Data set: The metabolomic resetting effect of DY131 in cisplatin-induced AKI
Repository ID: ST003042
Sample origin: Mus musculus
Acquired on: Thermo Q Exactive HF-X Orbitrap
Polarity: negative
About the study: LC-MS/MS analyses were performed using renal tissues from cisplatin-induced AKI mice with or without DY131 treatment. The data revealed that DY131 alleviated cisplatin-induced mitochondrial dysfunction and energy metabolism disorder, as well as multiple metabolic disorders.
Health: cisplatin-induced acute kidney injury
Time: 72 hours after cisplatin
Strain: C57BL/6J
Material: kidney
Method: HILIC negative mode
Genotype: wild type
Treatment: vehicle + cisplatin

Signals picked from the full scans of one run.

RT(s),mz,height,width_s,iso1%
370,376.071,1.8e6,4,-
370,458.075,1.1e6,4,-
370,112.050,6.4e5,5,-
370,234.046,5.7e5,4,-
371,141.016,1.5e8,5,5
371,223.019,1.6e7,4,6
371,305.022,1.4e7,4,8
371,387.025,8.6e6,4,13
371,469.029,4.3e6,4,-
371,551.031,2.1e6,4,-
371,127.000,5.6e5,6,-
371,656.997,4.8e5,4,-
371,509.021,4.8e5,4,-
371,738.999,3.0e5,4,-
372,181.009,1.2e6,5,-
372,345.015,1.0e6,4,-
372,263.012,9.2e5,4,-
372,427.017,7.2e5,4,-
372,574.992,7.0e5,4,-
372,492.990,5.0e5,4,-
372,140.555,5.0e5,5,-
372,410.987,4.8e5,5,-
372,141.478,4.7e5,6,-
372,143.990,2.9e5,4,-
373,99.005,1.3e6,8,-
373,122.021,5.1e5,7,-
373,146.081,4.0e5,4,-
373,328.984,3.2e5,4,-
373,246.981,2.9e5,6,-
374,195.050,6.2e6,4,6
374,134.046,1.1e6,5,-
374,220.118,8.9e5,5,-
374,224.165,5.7e5,8,-
374,200.053,3.6e5,6,-
375,118.050,3.0e6,7,-
375,103.039,3.7e5,13,-
376,165.039,5.2e5,6,-
380,135.970,4.4e5,30,-
382,165.018,1.4e6,5,8
382,227.067,1.4e6,5,-
382,121.028,3.8e5,9,-
383,228.087,4.0e5,5,-
385,74.024,1.4e6,5,-
385,156.027,3.1e5,5,-
386,103.002,1.4e6,9,3
386,146.965,8.2e5,18,-
389,224.022,1.3e6,4,-
391,152.985,4.4e5,4,-
393,161.045,1.0e7,5,6
393,99.044,6.1e5,5,-
396,145.061,2.3e7,5,5
396,127.050,1.3e6,5,-
396,313.112,7.5e5,5,9
396,128.034,6.8e5,6,-
396,230.039,3.6e5,6,-
396,187.060,8.7e5,4,-
397,197.032,8.5e5,4,-
398,104.034,1.1e6,6,-
399,115.002,6.7e6,4,-
400,195.050,1.2e6,6,6
400,131.045,9.2e5,6,-
401,189.076,4.7e5,4,-
402,135.029,8.7e5,5,-
404,115.039,4.0e5,4,-
405,101.023,5.3e6,14,4
407,242.079,3.6e7,4,8
407,316.116,3.1e7,4,11
407,573.220,1.2e6,4,21
407,171.005,8.2e5,4,-
407,374.121,5.2e5,5,-
407,168.042,5.1e5,4,-
407,428.108,5.1e5,4,-
407,302.100,4.0e5,5,-
407,152.995,3.1e5,4,-
407,117.018,2.5e7,5,4
407,99.007,6.0e5,8,-
409,202.071,2.3e6,5,9
409,138.969,6.3e5,5,-
410,193.034,2.9e6,5,-
410,188.055,1.6e6,4,-
411,179.055,4.4e7,4,7
411,239.077,2.5e7,4,9
411,146.045,1.7e6,5,-
411,230.066,1.1e6,6,8
411,87.007,1.1e6,5,-
411,125.023,8.8e5,4,-
411,195.050,7.1e5,5,-
413,246.098,1.8e6,4,-
414,214.048,1.8e7,4,6
414,253.049,3.8e5,4,-
414,451.086,3.2e5,3,-
415,161.045,8.0e6,4,6
415,147.029,7.2e6,5,6
415,129.018,8.7e5,4,-
415,143.034,3.9e5,4,-
417,324.093,1.1e6,6,11
417,116.034,7.0e5,5,-
417,288.145,3.5e5,4,-
418,146.045,6.4e7,5,-
418,156.029,6.0e6,4,-
418,102.055,5.0e6,5,-
418,128.034,4.6e6,5,-
418,174.040,3.6e6,6,6
418,112.039,1.2e6,4,-
418,148.049,5.0e5,4,-
418,152.058,4.4e5,4,-
418,205.071,3.6e5,4,-
418,380.058,2.9e5,13,-
419,315.080,4.2e5,5,-
420,232.082,5.2e5,3,-
423,250.057,4.4e5,8,12
424,218.066,2.6e6,4,8
426,133.013,1.9e7,7,5
426,115.003,1.5e6,7,-
427,132.029,4.6e6,7,-
430,273.038,1.6e6,4,-
430,160.060,4.5e6,5,-
432,351.056,1.5e6,5,14
432,486.042,2.9e5,5,16
433,177.039,3.7e5,4,-
435,198.016,5.7e5,4,-
442,110.984,6.1e5,7,-
443,203.066,4.3e5,5,8
445,558.065,1.2e6,4,19
445,135.970,3.8e5,104,-
450,346.056,2.2e6,5,12
451,153.990,6.4e5,4,-
452,274.104,7.6e5,5,-
454,96.959,4.4e7,5,-
454,194.927,1.2e7,5,-
454,171.005,3.3e6,6,4
454,606.073,2.5e6,5,20
454,98.955,1.9e6,4,-
454,196.923,1.0e6,5,-
454,302.533,4.6e5,4,21
454,216.908,3.5e5,4,-
455,239.016,4.2e5,10,-
456,268.973,5.4e5,7,-
458,236.947,3.0e5,6,-
459,138.979,9.8e5,9,2
460,173.008,4.5e6,6,7
460,129.018,2.4e6,6,-
460,85.028,8.1e5,6,-
460,111.008,4.5e5,4,-
461,229.011,7.7e5,5,4
461,323.029,6.1e5,6,9
463,300.049,4.9e5,9,9
463,274.056,4.8e5,5,-
464,225.007,9.2e5,4,14
464,428.026,4.0e5,4,-
467,212.979,2.3e6,4,5
467,565.047,6.8e5,6,18
468,347.039,1.2e6,5,10
468,136.963,1.0e6,5,-
468,155.001,5.5e5,108,-
468,291.963,4.6e5,4,-
469,445.053,3.7e5,3,-
471,289.067,3.1e5,3,-
472,129.018,1.1e6,4,-
472,246.062,9.0e5,4,-
472,275.125,4.4e5,4,15
472,85.028,3.7e5,5,-
476,239.981,8.2e5,5,-
476,167.996,5.0e5,5,-
477,96.968,8.0e6,19,-
477,194.945,7.5e5,9,-
477,176.935,3.4e5,11,-
478,629.135,6.3e5,4,20
479,136.963,1.5e6,6,-
479,276.951,7.8e5,5,-
480,426.022,3.5e5,6,12
482,166.974,8.4e5,4,-
483,275.088,1.7e6,5,12
483,184.984,3.9e5,6,-
484,140.011,6.2e6,7,-
484,78.958,2.5e6,16,-
484,117.018,8.1e5,6,-
484,237.988,2.9e5,7,-
485,154.974,7.2e6,7,2
485,310.956,1.9e6,5,5
487,252.942,6.9e5,10,-
495,191.019,2.2e6,13,7
497,242.079,2.2e6,7,7
497,168.042,1.7e6,7,4
501,579.028,6.0e5,4,18
503,292.947,1.9e6,4,5
503,136.963,1.5e6,4,-
503,383.996,4.8e5,5,-
509,136.963,1.0e6,8,-
509,234.941,5.9e5,7,2
522,174.987,5.0e5,31,-
529,173.103,4.1e5,9,-
537,145.097,6.4e5,8,6
557,174.946,5.1e5,74,-
558,103.039,3.5e5,188,-
592,116.927,2.9e5,71,-
596,194.905,8.1e5,67,-
602,172.957,6.0e5,52,-
607,208.934,2.9e5,38,-
660,146.965,5.0e5,34,-
